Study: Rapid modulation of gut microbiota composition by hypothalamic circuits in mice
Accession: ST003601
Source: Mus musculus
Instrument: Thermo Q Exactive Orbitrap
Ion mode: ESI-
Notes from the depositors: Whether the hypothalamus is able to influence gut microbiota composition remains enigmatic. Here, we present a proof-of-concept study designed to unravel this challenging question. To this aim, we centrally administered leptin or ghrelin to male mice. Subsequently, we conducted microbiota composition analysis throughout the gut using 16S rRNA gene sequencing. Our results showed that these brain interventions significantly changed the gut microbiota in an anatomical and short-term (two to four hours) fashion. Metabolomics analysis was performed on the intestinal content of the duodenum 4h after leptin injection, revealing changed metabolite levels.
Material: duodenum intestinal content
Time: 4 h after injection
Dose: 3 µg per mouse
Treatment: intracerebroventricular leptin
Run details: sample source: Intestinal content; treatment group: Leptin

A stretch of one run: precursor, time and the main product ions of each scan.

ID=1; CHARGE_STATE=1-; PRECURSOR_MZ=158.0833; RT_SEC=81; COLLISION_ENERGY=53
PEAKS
- 74.0250; 1.00
- 91.9925; 0.05
- 116.0734; 0.33
- 158.0837; 0.26

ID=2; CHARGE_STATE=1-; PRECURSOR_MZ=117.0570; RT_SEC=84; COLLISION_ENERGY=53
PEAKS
- 51.9648; 0.61
- 59.9070; 0.57
- 66.0097; 0.91
- 72.0535; 0.78
- 87.0028; 0.73
- 92.9329; 1.00

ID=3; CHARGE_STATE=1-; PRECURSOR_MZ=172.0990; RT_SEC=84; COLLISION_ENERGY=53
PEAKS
- 74.0250; 0.85
- 91.9895; 1.00
- 140.1415; 0.74
- 153.9921; 0.82

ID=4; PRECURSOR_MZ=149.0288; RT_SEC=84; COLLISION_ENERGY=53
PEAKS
- 62.8954; 0.18
- 91.9907; 1.00
- 103.0410; 0.37
- 135.8837; 0.22

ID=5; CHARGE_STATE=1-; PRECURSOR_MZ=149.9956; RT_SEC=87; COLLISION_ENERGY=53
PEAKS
- 73.0335; 0.12
- 91.9918; 0.18
- 93.9478; 0.14
- 106.0060; 0.47
- 149.9960; 1.00

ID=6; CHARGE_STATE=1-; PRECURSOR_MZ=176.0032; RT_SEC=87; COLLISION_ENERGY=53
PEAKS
- 75.5300; 0.51
- 76.9270; 0.50
- 91.9901; 0.86
- 92.5118; 0.45
- 94.6321; 0.58
- 98.0256; 1.00
- 157.3534; 0.60
- 164.5785; 0.62

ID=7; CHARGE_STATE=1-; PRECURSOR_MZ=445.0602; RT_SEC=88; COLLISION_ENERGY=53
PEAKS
- 79.9581; 0.57
- 87.0959; 0.54
- 91.9927; 1.00
- 92.9847; 0.53
- 104.9699; 0.66
- 238.9361; 0.66
- 359.3941; 0.66
- 370.3328; 0.66

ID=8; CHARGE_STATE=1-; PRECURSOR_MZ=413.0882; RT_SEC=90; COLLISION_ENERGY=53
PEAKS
- 79.9579; 0.78
- 91.9882; 0.82
- 91.9944; 1.00
- 96.9612; 0.43
- 98.0256; 0.44
- 114.0575; 0.51
- 396.4358; 0.35

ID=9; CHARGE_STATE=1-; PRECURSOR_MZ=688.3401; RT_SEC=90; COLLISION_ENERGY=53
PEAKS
- 79.9582; 0.66
- 91.9912; 0.87
- 96.9615; 1.00
- 206.0493; 0.26
- 240.8994; 0.23
- 241.9225; 0.25
- 306.8435; 0.26
- 334.9080; 0.24

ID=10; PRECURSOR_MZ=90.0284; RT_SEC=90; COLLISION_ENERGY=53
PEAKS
- 72.0173; 0.03
- 88.0127; 0.01
- 90.0285; 1.00

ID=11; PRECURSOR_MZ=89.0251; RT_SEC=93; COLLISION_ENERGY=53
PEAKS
- 57.9228; 0.01
- 71.0142; 0.03
- 87.0097; 0.01
- 89.0252; 1.00

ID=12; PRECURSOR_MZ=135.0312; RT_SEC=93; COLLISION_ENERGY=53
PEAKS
- 89.0251; 1.00
- 91.9905; 0.03
- 92.0263; 0.02

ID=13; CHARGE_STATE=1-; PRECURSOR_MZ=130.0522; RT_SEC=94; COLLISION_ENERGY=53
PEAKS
- 58.0298; 0.04
- 88.0411; 1.00
- 89.0251; 0.02
- 130.0522; 0.09

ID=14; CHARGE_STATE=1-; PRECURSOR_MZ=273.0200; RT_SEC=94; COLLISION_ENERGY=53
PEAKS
- 68.9958; 1.00
- 89.0251; 0.35
- 91.9910; 0.03
- 112.9871; 0.21
- 182.9896; 0.04

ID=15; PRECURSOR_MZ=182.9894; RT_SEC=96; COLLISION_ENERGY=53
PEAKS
- 68.9959; 1.00
- 112.9871; 0.27

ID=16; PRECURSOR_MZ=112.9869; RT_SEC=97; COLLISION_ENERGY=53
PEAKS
- 68.9958; 1.00
- 112.9869; 0.04

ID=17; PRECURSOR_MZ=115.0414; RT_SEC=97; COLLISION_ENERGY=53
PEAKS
- 55.6225; 0.34
- 58.6379; 0.35
- 68.8482; 0.33
- 87.1936; 0.43
- 91.9883; 1.00
- 91.9942; 0.82
- 94.6903; 0.41
- 95.5989; 0.37
- 115.0418; 0.69

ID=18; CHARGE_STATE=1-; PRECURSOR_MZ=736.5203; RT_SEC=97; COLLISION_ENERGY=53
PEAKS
- 79.9578; 1.00
- 80.9572; 0.02
- 80.9656; 0.12
- 81.9512; 0.03
- 91.9901; 0.05
- 93.9738; 0.02
- 106.9821; 0.08
- 124.0088; 0.05

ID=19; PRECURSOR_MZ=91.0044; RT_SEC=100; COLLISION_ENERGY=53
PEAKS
- 53.8387; 0.95
- 60.7964; 0.98
- 62.1915; 0.95
- 69.1057; 0.85
- 74.8323; 0.93
- 77.4945; 0.95
- 87.5795; 1.00

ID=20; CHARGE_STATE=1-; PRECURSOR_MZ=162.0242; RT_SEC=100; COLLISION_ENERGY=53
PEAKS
- 89.9215; 0.91
- 91.9897; 1.00
- 101.9858; 0.84
- 135.1212; 0.97

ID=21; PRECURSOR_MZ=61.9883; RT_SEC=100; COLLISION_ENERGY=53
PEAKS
- 61.9884; 1.00

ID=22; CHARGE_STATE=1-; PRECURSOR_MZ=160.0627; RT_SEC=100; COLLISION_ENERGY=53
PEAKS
- 76.0939; 0.30
- 88.0411; 1.00
- 91.0835; 0.26
- 91.9892; 0.60
- 91.9945; 0.37
- 160.0631; 0.99

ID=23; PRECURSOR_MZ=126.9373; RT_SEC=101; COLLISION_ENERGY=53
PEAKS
- 82.9465; 1.00
- 91.9926; 0.14
- 98.9568; 0.09

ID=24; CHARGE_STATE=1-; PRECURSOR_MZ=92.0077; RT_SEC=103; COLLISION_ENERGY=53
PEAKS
- 51.8005; 0.93
- 55.6765; 0.82
- 57.4041; 0.77
- 60.4131; 0.99
- 79.1263; 1.00

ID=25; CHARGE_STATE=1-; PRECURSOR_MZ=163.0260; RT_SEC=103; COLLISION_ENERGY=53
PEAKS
- 50.8760; 0.84
- 57.2795; 0.82
- 64.9452; 0.88
- 65.2169; 0.77
- 71.6117; 0.80
- 80.6385; 0.82
- 86.5340; 1.00
- 124.1817; 0.86
- 131.5586; 0.98
- 145.3158; 0.95

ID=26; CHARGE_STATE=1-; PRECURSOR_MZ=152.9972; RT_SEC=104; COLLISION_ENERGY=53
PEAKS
- 61.3920; 0.54
- 65.6423; 0.64
- 91.9927; 1.00
- 120.5709; 0.72
- 125.3966; 0.66

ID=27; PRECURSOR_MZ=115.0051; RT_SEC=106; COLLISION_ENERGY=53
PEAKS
- 68.9959; 0.03
- 71.0140; 1.00
- 91.9897; 0.03
- 115.0051; 0.11

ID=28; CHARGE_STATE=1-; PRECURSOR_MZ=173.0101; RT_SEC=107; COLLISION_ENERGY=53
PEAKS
- 68.9307; 0.48
- 71.0141; 0.88
- 82.9484; 0.38
- 87.0098; 1.00
- 115.0058; 0.77
- 145.0154; 0.80

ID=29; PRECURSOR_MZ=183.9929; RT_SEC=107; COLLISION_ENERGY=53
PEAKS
- 66.0618; 0.05
- 68.9959; 1.00
- 69.9992; 0.45
- 91.9928; 0.09
- 111.9680; 0.06
- 112.9871; 0.08
- 113.9905; 0.25

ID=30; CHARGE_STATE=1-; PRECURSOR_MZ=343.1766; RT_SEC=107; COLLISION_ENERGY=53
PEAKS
- 71.0140; 1.00
- 75.0092; 0.94
- 83.0595; 0.41
- 85.0304; 0.61
- 91.9884; 0.69
- 91.9937; 0.83
- 301.3337; 0.57
- 305.3194; 0.62
- 312.9052; 0.58
- 343.1770; 0.75

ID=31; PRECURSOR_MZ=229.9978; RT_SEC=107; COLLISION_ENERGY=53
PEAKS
- 68.9959; 1.00
- 69.9993; 0.31
- 74.0250; 0.13
- 112.9869; 0.17
- 113.9901; 0.17
- 169.8054; 0.07

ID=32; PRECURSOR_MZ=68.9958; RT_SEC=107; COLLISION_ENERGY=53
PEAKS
- 64.8270; 1.00

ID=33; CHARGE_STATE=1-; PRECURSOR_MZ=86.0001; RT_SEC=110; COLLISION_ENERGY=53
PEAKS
- 51.8070; 0.05
- 54.8839; 0.06
- 56.0695; 0.06
- 56.7601; 0.05
- 57.8674; 0.06
- 67.7780; 0.05
- 73.8781; 0.07
- 74.7458; 0.06
- 86.0001; 1.00

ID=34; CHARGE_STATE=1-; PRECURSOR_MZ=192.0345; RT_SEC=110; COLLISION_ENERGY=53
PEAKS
- 91.9879; 0.56
- 91.9931; 0.85
- 92.9993; 0.61
- 114.0578; 1.00

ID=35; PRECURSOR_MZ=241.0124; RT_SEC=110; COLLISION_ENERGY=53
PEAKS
- 52.9984; 0.19
- 82.0304; 0.48
- 91.9933; 1.00
- 197.1294; 0.57

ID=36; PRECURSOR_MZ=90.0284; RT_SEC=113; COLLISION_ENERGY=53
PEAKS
- 60.6942; 0.03
- 67.7462; 0.03
- 90.0285; 1.00

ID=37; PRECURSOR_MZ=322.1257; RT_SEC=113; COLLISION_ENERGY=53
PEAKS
- 61.9885; 1.00
- 79.9579; 0.71
- 91.9916; 0.28
- 93.0354; 0.55
- 94.0387; 0.34
- 119.0519; 0.96
- 120.0550; 0.32
- 121.0314; 0.78
- 122.0342; 0.67

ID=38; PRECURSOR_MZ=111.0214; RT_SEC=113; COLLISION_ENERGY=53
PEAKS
- 54.7326; 0.01
- 69.5046; 0.01
- 76.2511; 0.02
- 86.7154; 0.02
- 111.0214; 1.00

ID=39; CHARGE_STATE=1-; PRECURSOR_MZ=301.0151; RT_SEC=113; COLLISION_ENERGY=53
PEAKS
- 68.9959; 0.13
- 73.0298; 1.00
- 99.0098; 0.08
- 117.0209; 0.57

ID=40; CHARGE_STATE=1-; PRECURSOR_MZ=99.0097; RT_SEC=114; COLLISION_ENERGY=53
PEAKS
- 55.0188; 0.25
- 71.0140; 0.13
- 91.9894; 0.15
- 97.0858; 0.11
- 99.0099; 1.00

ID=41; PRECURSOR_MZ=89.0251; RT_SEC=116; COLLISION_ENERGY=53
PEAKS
- 71.0139; 0.03
- 87.0095; 0.03
- 89.0251; 1.00

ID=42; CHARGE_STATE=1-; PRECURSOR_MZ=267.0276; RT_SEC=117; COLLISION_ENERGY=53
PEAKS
- 53.0670; 0.31
- 61.8995; 0.28
- 69.0349; 0.59
- 85.0301; 0.70
- 91.9890; 1.00
- 127.0412; 0.45
- 192.0251; 0.36

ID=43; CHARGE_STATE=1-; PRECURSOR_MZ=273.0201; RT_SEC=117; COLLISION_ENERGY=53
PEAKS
- 58.0298; 0.22
- 68.9959; 0.30
- 79.9578; 0.44
- 85.0894; 0.16
- 91.9903; 0.17
- 109.8917; 0.13
- 122.0384; 0.26
- 123.0466; 0.96
- 128.1260; 0.14
- 194.0832; 1.00

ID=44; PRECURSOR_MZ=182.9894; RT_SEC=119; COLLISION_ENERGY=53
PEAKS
- 68.9959; 1.00
- 112.9872; 0.25

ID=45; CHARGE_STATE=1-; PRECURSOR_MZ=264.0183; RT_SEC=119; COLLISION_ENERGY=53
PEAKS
- 57.9757; 1.00

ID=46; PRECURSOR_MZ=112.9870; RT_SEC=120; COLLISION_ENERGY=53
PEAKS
- 68.9959; 1.00
- 112.9874; 0.04

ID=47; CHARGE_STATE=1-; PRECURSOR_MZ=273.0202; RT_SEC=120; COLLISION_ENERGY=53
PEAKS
- 68.9959; 1.00
- 89.0253; 0.31
- 91.9932; 0.04
- 112.9870; 0.18
- 198.9422; 0.03
- 202.1979; 0.03

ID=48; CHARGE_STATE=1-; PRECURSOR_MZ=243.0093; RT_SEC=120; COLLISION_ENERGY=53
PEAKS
- 57.9756; 0.41
- 59.0138; 0.66
- 71.0143; 0.55
- 91.9899; 0.84
- 91.9951; 0.39
- 112.9898; 1.00
- 142.9998; 0.73

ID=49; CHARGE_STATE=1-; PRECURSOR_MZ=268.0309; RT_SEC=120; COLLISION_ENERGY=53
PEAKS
- 61.9883; 1.00
- 91.9887; 0.02

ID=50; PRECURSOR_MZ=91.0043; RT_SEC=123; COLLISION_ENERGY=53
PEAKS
- 51.0739; 0.68
- 52.7001; 0.72
- 69.3824; 1.00

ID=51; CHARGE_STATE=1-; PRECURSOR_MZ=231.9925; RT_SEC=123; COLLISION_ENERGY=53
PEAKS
- 52.4164; 0.02
- 57.1844; 0.02
- 57.9756; 1.00
- 70.7044; 0.03
- 84.1124; 0.03
- 85.5119; 0.03
- 91.9925; 0.09
- 136.5618; 0.03

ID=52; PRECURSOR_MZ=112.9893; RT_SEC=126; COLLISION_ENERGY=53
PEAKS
- 68.9959; 1.00
- 112.9867; 0.03

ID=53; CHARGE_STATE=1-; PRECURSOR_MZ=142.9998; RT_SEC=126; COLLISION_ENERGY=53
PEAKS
- 59.0140; 0.78
- 71.0141; 0.73
- 87.0096; 0.66
- 91.9913; 1.00
- 99.9275; 0.56
- 115.9221; 0.72
- 122.8327; 0.53

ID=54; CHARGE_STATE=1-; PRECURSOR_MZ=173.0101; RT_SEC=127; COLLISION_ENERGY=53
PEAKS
- 71.0142; 0.44
- 91.9924; 0.84
- 96.0874; 0.40
- 144.0029; 1.00
- 169.1319; 0.50

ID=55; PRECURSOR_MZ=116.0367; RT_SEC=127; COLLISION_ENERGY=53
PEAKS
- 72.0457; 0.07
- 74.0250; 1.00
- 116.0370; 0.10

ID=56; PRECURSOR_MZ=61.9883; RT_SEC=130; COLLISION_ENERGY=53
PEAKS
- 61.9883; 1.00

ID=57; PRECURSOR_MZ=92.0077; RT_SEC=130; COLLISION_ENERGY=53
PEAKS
- 65.7653; 1.00
- 68.4656; 1.00
- 73.5981; 0.95

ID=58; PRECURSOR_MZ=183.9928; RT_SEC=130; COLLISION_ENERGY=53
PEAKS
- 68.9958; 1.00
- 69.9992; 0.51
- 71.0449; 0.04
- 91.9909; 0.13
- 112.9873; 0.11
- 113.9905; 0.19
- 170.1857; 0.04

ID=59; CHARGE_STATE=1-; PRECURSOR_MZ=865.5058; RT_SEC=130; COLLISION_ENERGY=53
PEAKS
- 78.9594; 1.00
- 91.9913; 0.45
- 113.8976; 0.07
- 139.8406; 0.06
- 275.0002; 0.06
- 482.3433; 0.07
- 584.5900; 0.06
- 702.8275; 0.07
- 715.1077; 0.06
- 865.5063; 0.91

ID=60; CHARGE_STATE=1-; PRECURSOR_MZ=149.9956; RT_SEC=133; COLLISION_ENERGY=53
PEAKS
- 91.9922; 0.35
- 106.0063; 0.54
- 130.0257; 0.22
- 149.9956; 1.00

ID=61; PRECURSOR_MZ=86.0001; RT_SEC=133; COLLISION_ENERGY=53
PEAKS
- 50.3385; 0.05
- 51.1930; 0.06
- 52.3702; 0.05
- 52.4630; 0.06
- 56.6258; 0.06
- 71.2166; 0.05
- 72.6091; 0.06
- 78.9105; 0.05
- 79.1210; 0.06
- 86.0003; 1.00

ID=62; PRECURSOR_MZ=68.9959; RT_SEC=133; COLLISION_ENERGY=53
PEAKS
- 62.2936; 0.98
- 65.3875; 1.00

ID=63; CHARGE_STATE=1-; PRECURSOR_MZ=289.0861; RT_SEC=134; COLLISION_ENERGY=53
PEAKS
- 54.0395; 0.16
- 68.8864; 0.16
- 91.9896; 1.00
- 102.0575; 0.46
- 111.9845; 0.16
- 289.0876; 0.35

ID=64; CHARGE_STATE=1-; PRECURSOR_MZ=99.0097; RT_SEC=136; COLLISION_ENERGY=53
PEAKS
- 58.0993; 0.22
- 71.0141; 1.00

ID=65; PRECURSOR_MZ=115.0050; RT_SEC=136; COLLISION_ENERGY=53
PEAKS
- 71.0140; 0.99
- 75.0656; 0.18
- 91.9915; 1.00
- 115.0051; 0.40

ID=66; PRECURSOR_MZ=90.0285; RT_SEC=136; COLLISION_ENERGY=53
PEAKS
- 50.5661; 0.07
- 72.0173; 0.09
- 90.0285; 1.00

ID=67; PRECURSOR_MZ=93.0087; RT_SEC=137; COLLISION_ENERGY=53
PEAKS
- 65.0147; 0.66
- 65.9987; 0.31
- 93.0103; 1.00

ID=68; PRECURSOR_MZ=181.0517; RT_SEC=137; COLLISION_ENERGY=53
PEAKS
- 57.9757; 0.69
- 91.9895; 0.58
- 119.0517; 0.65
- 134.0388; 0.78
- 135.0466; 1.00
- 163.0424; 0.64

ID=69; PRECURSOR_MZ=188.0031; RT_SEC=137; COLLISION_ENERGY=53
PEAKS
- 79.9577; 0.79
- 107.0389; 0.25
- 108.0469; 1.00
- 188.0037; 0.10

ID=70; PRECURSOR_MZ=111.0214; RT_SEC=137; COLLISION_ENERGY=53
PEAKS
- 55.0284; 0.24
- 64.0845; 0.30
- 86.9272; 0.29
- 111.0219; 1.00

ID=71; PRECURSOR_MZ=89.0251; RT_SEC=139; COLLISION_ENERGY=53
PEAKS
- 71.0140; 0.03
- 87.0093; 0.02
- 89.0251; 1.00

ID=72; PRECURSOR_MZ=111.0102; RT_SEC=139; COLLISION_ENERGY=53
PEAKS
- 51.0758; 0.33
- 75.0188; 0.45
- 77.0362; 0.46
- 91.9916; 1.00

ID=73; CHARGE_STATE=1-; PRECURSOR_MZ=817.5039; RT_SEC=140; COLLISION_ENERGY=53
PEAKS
- 59.0139; 0.07
- 78.9594; 1.00
- 91.9874; 0.06
- 91.9926; 0.13
- 155.0004; 0.06
- 246.7534; 0.05
- 279.2333; 0.15
- 467.2764; 0.05
- 586.7223; 0.05
- 817.5070; 0.85

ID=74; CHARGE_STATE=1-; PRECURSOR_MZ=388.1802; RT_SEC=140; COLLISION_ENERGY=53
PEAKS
- 79.9577; 1.00
- 80.9657; 0.08
- 93.9739; 0.02
- 106.9824; 0.04
- 124.0089; 0.35
- 293.2546; 0.02
- 316.8391; 0.02
- 388.1782; 0.17

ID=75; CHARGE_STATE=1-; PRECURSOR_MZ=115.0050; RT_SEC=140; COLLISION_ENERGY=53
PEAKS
- 51.1834; 0.24
- 51.4502; 0.23
- 51.5072; 0.23
- 53.1097; 0.31
- 54.9576; 0.30
- 58.8545; 0.24
- 70.5189; 0.26
- 71.0141; 0.36
- 74.0251; 1.00
- 97.3624; 0.29

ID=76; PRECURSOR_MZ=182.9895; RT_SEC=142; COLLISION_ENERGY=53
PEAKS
- 68.9958; 1.00
- 112.9870; 0.26

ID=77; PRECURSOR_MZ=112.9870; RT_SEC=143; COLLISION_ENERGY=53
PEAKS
- 68.9958; 1.00
- 112.9871; 0.04

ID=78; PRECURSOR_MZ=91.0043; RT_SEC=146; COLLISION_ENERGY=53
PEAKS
- 53.8233; 0.89
- 69.5283; 1.00

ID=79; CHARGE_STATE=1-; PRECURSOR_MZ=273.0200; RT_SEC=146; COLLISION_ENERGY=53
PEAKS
- 58.9509; 0.04
- 68.9959; 1.00
- 89.0251; 0.32
- 91.9931; 0.20
- 112.9875; 0.20
- 126.9925; 0.06
- 182.9899; 0.07
- 217.7623; 0.06
- 220.1212; 0.05

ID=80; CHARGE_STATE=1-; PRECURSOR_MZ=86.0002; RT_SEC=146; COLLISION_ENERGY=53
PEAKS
- 52.3288; 0.79
- 53.9242; 0.73
- 54.5445; 0.68
- 65.0732; 0.79
- 70.7411; 1.00
- 76.7737; 0.89

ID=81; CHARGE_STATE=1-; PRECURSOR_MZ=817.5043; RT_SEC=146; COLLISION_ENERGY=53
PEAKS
- 78.9595; 1.00
- 91.9878; 0.19
- 91.9939; 0.32
- 115.0967; 0.13
- 250.8282; 0.15
- 267.0111; 0.13
- 279.2341; 0.21
- 382.3788; 0.14
- 544.3356; 0.17
- 780.1970; 0.26

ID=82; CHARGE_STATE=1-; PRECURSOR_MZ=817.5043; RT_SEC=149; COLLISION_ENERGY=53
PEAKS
- 78.9595; 1.00
- 120.8674; 0.27
- 252.7330; 0.30
- 289.9514; 0.25
- 315.0134; 0.29
- 390.3837; 0.28
- 414.8057; 0.27
- 455.8843; 0.27
- 510.2005; 0.31
- 780.5449; 0.40

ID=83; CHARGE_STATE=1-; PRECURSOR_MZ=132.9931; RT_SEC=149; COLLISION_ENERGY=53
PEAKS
- 68.9959; 1.00
- 71.0137; 0.10
- 91.9910; 0.32
- 112.9873; 0.16

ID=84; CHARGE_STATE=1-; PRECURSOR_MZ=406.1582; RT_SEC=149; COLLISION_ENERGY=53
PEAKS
- 61.9884; 1.00
- 79.9574; 0.06
- 87.0573; 0.14
- 88.0411; 0.23
- 91.9880; 0.09
- 91.9942; 0.15
- 129.0688; 0.06
- 180.8665; 0.06
- 310.6711; 0.06
- 343.1628; 0.19

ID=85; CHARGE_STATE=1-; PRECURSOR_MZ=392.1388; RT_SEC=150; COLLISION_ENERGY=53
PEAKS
- 75.8938; 0.03
- 79.9578; 1.00
- 80.9654; 0.04
- 106.9819; 0.04
- 124.0089; 0.62
- 149.8542; 0.03
- 247.1802; 0.04
- 271.1810; 0.03
- 281.8493; 0.03
- 348.1485; 0.09

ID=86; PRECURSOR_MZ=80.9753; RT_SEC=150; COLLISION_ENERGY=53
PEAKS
- 59.1385; 0.74
- 67.0410; 1.00

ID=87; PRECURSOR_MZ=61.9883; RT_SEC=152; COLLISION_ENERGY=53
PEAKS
- 61.9884; 1.00

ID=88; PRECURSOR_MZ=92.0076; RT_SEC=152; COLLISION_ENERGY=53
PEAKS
- 59.8860; 0.79
- 72.8180; 0.91
- 84.0833; 1.00
- 85.5128; 0.86

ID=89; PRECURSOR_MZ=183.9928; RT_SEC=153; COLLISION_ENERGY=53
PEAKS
- 68.9958; 1.00
- 69.9993; 0.47
- 89.9966; 0.03
- 91.9884; 0.08
- 112.9871; 0.08
- 113.9904; 0.28
- 181.9180; 0.03

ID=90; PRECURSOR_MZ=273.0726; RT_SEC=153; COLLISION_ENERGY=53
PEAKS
- 68.9958; 1.00
- 89.0250; 0.31
- 91.9899; 0.09
- 96.9613; 0.06
- 112.9872; 0.32
- 133.0311; 0.19
- 134.0390; 0.17
- 178.0292; 0.08
- 182.9905; 0.06
- 193.0522; 0.08

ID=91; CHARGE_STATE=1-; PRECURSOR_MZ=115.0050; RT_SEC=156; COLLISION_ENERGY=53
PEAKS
- 73.0297; 1.00
- 99.0098; 0.08

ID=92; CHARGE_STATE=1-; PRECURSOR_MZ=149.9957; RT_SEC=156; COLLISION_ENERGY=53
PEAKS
- 76.0527; 0.37
- 91.9892; 0.42
- 106.0058; 0.86
- 117.9069; 0.29
- 149.9962; 1.00

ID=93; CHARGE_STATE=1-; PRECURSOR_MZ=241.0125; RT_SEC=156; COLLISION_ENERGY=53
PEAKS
- 52.9801; 0.27
- 71.0142; 0.77
- 91.9883; 1.00
- 91.9947; 0.66
- 106.8950; 0.40
- 112.9893; 0.64
- 126.1353; 0.38
- 142.9998; 0.52
- 205.0357; 0.40

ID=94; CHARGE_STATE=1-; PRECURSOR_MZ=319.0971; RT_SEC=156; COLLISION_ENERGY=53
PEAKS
- 84.0462; 0.41
- 91.9911; 1.00
- 102.0573; 0.59
- 128.0371; 0.30
- 146.0482; 0.23
- 162.0850; 0.23
- 210.9059; 0.23
- 261.1452; 0.21
- 294.2561; 0.24
- 319.0994; 0.70

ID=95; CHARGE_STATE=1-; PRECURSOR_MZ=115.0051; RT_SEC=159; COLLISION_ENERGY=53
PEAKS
- 50.7570; 0.07
- 59.4952; 0.07
- 61.6909; 0.07
- 71.0141; 1.00
- 91.9911; 0.45
- 97.6923; 0.08
- 109.2481; 0.10
- 115.0056; 0.15

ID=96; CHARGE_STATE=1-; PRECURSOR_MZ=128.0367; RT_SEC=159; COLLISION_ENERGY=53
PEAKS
- 53.0792; 0.02
- 84.0769; 0.03
- 91.9896; 0.12
- 125.1426; 0.03
- 128.0368; 1.00

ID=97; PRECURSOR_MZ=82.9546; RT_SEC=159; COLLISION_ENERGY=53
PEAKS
- 50.9640; 0.01
- 66.9593; 0.15
- 82.9548; 1.00

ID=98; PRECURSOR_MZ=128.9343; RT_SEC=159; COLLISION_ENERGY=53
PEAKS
- 51.4193; 0.03
- 63.4710; 0.04
- 81.5717; 0.04
- 84.9437; 1.00
- 91.9912; 0.06
- 95.2311; 0.03
- 105.2582; 0.03

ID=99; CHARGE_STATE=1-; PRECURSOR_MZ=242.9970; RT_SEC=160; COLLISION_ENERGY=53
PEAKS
- 91.0564; 0.02
- 91.9930; 0.07
- 93.0355; 0.09
- 96.9617; 0.04
- 119.0517; 1.00
- 163.0414; 0.14
- 185.0464; 0.02
- 242.9970; 0.04

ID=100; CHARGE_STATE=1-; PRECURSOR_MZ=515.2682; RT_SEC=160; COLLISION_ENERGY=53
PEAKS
- 79.9531; 0.09
- 79.9577; 0.61
- 80.9658; 0.07
- 81.9535; 0.13
- 82.9544; 0.07
- 91.9875; 0.14
- 91.9940; 0.20
- 96.9611; 0.40
- 106.9823; 0.09
- 407.2816; 1.00

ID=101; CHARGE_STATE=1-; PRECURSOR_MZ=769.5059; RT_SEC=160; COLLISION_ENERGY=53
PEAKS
- 78.9595; 0.86
- 91.9925; 0.73
- 105.1211; 0.10
- 123.0227; 0.10
- 279.2329; 0.73
- 457.3854; 0.12
- 479.2723; 0.13
- 769.5054; 1.00

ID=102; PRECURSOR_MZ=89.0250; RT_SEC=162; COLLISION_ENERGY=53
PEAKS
- 71.0140; 0.03
- 87.0093; 0.02
- 89.0252; 1.00

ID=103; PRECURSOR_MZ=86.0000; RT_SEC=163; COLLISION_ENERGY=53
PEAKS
- 51.3596; 0.04
- 73.5124; 0.05
- 86.0002; 1.00

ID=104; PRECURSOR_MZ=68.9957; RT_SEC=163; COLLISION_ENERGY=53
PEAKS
- 56.5247; 1.00

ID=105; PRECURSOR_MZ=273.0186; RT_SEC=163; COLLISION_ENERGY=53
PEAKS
- 68.9959; 0.38
- 79.9579; 0.11
- 89.0250; 0.13
- 96.9610; 0.16
- 112.9872; 0.11
- 133.0309; 0.63
- 134.0388; 1.00
- 149.0620; 0.21
- 178.0285; 0.70
- 193.0516; 0.57

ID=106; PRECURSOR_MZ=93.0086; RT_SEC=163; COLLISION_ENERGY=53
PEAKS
- 61.4863; 0.22
- 65.0146; 0.83
- 65.9986; 0.26
- 93.0104; 1.00

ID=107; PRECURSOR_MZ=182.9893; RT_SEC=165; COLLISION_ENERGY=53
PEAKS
- 68.9959; 1.00
- 112.9872; 0.25

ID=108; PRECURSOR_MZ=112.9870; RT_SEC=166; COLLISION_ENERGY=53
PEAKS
- 68.9959; 1.00
- 91.9924; 0.02
- 112.9869; 0.04

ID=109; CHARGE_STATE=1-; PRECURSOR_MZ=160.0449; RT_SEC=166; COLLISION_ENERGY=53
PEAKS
- 58.9157; 0.62
- 87.9174; 0.78
- 108.8589; 0.76
- 152.8613; 1.00

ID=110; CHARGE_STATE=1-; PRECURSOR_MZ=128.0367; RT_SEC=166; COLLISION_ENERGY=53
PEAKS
- 51.0887; 0.21
- 56.9601; 0.23
- 57.6449; 0.22
- 57.8924; 0.19
- 67.7769; 0.21
- 80.6823; 0.25
- 84.9437; 1.00
- 109.2879; 0.24
- 113.6361; 0.27

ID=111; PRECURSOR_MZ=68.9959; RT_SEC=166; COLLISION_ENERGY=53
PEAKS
- 60.0445; 1.00

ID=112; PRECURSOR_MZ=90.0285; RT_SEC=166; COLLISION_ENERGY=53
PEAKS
- 55.2895; 0.11
- 70.2745; 0.10
- 90.0285; 1.00

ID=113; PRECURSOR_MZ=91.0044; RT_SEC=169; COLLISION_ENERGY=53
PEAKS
- 53.0169; 1.00
- 68.6626; 0.87

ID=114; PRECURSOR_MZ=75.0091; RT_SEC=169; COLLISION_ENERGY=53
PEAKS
- 50.8398; 0.09
- 56.1831; 0.09
- 56.8717; 0.08
- 69.4098; 0.10
- 75.0091; 1.00

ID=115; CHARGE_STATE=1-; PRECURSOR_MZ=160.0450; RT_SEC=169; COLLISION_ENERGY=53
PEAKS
- 63.7183; 0.77
- 78.8718; 0.81
- 80.3848; 0.87
- 87.1571; 0.80
- 91.9933; 0.87
- 107.6142; 1.00
- 119.2503; 0.87

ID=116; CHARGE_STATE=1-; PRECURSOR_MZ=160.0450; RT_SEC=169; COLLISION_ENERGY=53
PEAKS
- 67.9280; 0.35
- 73.7946; 0.39
- 91.9899; 1.00
- 93.3907; 0.40
- 103.1571; 0.42
- 127.1143; 0.46

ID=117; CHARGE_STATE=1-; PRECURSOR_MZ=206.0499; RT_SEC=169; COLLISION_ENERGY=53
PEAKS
- 71.0475; 0.19
- 91.9903; 0.80
- 91.9954; 0.25
- 100.9341; 0.21
- 160.0449; 1.00
- 169.1550; 0.23
- 180.1366; 0.20

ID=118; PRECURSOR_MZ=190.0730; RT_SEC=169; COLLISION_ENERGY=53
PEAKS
- 75.0489; 0.26
- 79.9581; 0.96
- 80.9660; 0.51
- 91.9885; 0.83
- 91.9941; 0.73
- 140.8678; 0.38
- 146.0473; 1.00
